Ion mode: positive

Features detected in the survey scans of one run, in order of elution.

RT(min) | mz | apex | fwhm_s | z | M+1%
4.29 | 202.217 | 1.1e4 | 2 | - | -
4.29 | 257.975 | 3.7e3 | 18 | - | -
4.31 | 987.996 | 8.4e3 | 2 | - | -
4.31 | 988.238 | 6.2e3 | 2 | - | -
4.31 | 988.492 | 5.0e3 | 2 | - | -
4.32 | 987.486 | 3.4e3 | 2 | - | -
4.32 | 798.183 | 3.4e3 | 2 | - | -
4.35 | 218.974 | 3.3e3 | 10 | - | -
4.35 | 199.183 | 1.5e4 | 2 | 1 | 15
4.35 | 262.236 | 1.1e4 | 2 | - | -
4.36 | 177.953 | 5.0e3 | 34 | - | -
4.37 | 115.963 | 3.8e3 | 3 | - | -
4.38 | 430.295 | 5.5e3 | 2 | - | -
4.38 | 252.636 | 4.2e3 | 2 | - | -
4.39 | 412.281 | 5.9e3 | 2 | 1 | 43
4.39 | 226.215 | 3.2e3 | 3 | - | -
4.40 | 163.075 | 3.8e3 | 4 | - | -
4.40 | 229.139 | 3.4e3 | 23 | - | -
4.41 | 246.151 | 1.9e4 | 4 | - | -
4.41 | 256.954 | 3.1e3 | 17 | - | -
4.41 | 82.014 | 6.0e3 | 262 | - | -
4.42 | 290.944 | 3.9e3 | 118 | - | -
4.42 | 257.975 | 3.5e3 | 3 | - | -
4.42 | 219.896 | 3.4e3 | 5 | - | -
4.42 | 301.076 | 3.3e3 | 10 | - | -
4.42 | 216.098 | 4.9e3 | 3 | - | -
4.42 | 627.529 | 3.0e3 | 5 | - | -
4.43 | 210.185 | 4.3e3 | 3 | - | -
4.44 | 239.966 | 7.8e3 | 21 | 1 | 22
4.45 | 282.903 | 3.4e3 | 8 | - | -
4.45 | 219.899 | 3.5e3 | 2 | - | -
4.45 | 90.508 | 3.5e3 | 4 | - | -
4.51 | 126.990 | 4.7e3 | 24 | - | -
4.51 | 231.911 | 9.2e3 | 3 | - | -
4.51 | 101.950 | 8.8e3 | 132 | - | -
4.51 | 100.111 | 4.4e3 | 2 | - | -
4.52 | 272.933 | 9.3e3 | 13 | - | -
4.52 | 90.526 | 4.1e3 | 16 | - | -
4.53 | 255.945 | 1.3e4 | 99 | - | -
4.53 | 218.974 | 3.5e3 | 15 | - | -
4.53 | 353.144 | 3.3e3 | 3 | - | -
4.53 | 257.979 | 3.3e3 | 4 | - | -
4.54 | 123.040 | 1.3e4 | 301 | - | -
4.54 | 181.122 | 4.4e3 | 3 | - | -
4.54 | 256.954 | 3.3e3 | 10 | - | -
4.55 | 90.507 | 4.0e3 | 3 | - | -
4.56 | 144.982 | 3.6e3 | 17 | - | -
4.57 | 557.220 | 6.8e3 | 2 | 1 | 44
4.57 | 257.975 | 3.3e3 | 4 | - | -
4.58 | 219.896 | 3.5e3 | 7 | - | -
4.58 | 282.907 | 3.2e3 | 8 | - | -
4.59 | 126.995 | 5.6e3 | 3 | - | -
4.59 | 177.955 | 4.3e3 | 2 | - | -
4.59 | 322.238 | 3.1e3 | 2 | - | -
4.60 | 257.979 | 3.2e3 | 3 | - | -
4.61 | 287.173 | 7.0e3 | 2 | - | -
4.61 | 218.151 | 6.0e3 | 45 | - | -
4.62 | 169.045 | 3.1e3 | 67 | - | -
4.62 | 282.903 | 3.4e3 | 3 | - | -
4.63 | 367.136 | 6.6e3 | 3 | 1 | 16
4.64 | 250.177 | 1.4e4 | 7 | - | -
4.64 | 786.597 | 3.1e3 | 13 | 1 | 38
4.65 | 208.943 | 6.8e3 | 158 | - | -
4.65 | 257.975 | 3.3e3 | 5 | - | -
4.67 | 301.075 | 4.7e3 | 42 | 1 | 19
4.67 | 279.092 | 1.1e4 | 39 | - | -
4.69 | 257.979 | 3.1e3 | 4 | - | -
4.70 | 271.188 | 1.2e4 | 3 | - | -
4.70 | 345.108 | 3.7e3 | 3 | - | -
4.71 | 282.903 | 3.2e3 | 3 | - | -
4.72 | 247.176 | 4.0e3 | 3 | - | -
4.72 | 223.063 | 3.5e3 | 3 | - | -
4.73 | 292.150 | 2.0e4 | 3 | 1 | 15
4.74 | 583.257 | 3.2e3 | 2 | - | -
4.75 | 219.896 | 3.6e3 | 14 | - | -
4.75 | 167.548 | 4.7e3 | 106 | - | -
4.76 | 236.999 | 6.1e3 | 46 | - | -
4.76 | 147.035 | 5.0e3 | 185 | - | -
4.76 | 273.955 | 3.2e3 | 4 | - | -
4.76 | 156.041 | 9.5e3 | 244 | - | -
4.76 | 761.592 | 3.5e3 | 5 | - | -
4.78 | 359.288 | 4.4e3 | 2 | - | -
4.78 | 255.010 | 3.5e3 | 37 | - | -
4.78 | 126.990 | 5.0e3 | 5 | - | -
4.78 | 206.190 | 3.6e3 | 3 | - | -
4.78 | 282.907 | 3.5e3 | 6 | - | -
4.79 | 260.166 | 6.2e3 | 3 | - | -
4.80 | 369.106 | 8.2e3 | 3 | 1 | 20
4.80 | 215.092 | 5.7e3 | 130 | - | -
4.80 | 318.301 | 3.9e3 | 3 | - | -
4.81 | 218.974 | 3.2e3 | 6 | - | -
4.81 | 273.955 | 3.3e3 | 3 | - | -
4.81 | 255.013 | 3.1e3 | 2 | - | -
4.82 | 278.027 | 3.4e3 | 6 | - | -
4.83 | 168.024 | 4.1e3 | 129 | - | -
4.84 | 239.966 | 8.2e3 | 19 | 1 | 21
4.86 | 257.975 | 3.5e3 | 10 | - | -
4.86 | 761.586 | 3.4e3 | 35 | - | -
4.86 | 225.911 | 3.1e3 | 25 | - | -
4.86 | 475.241 | 6.8e3 | 3 | 1 | 23
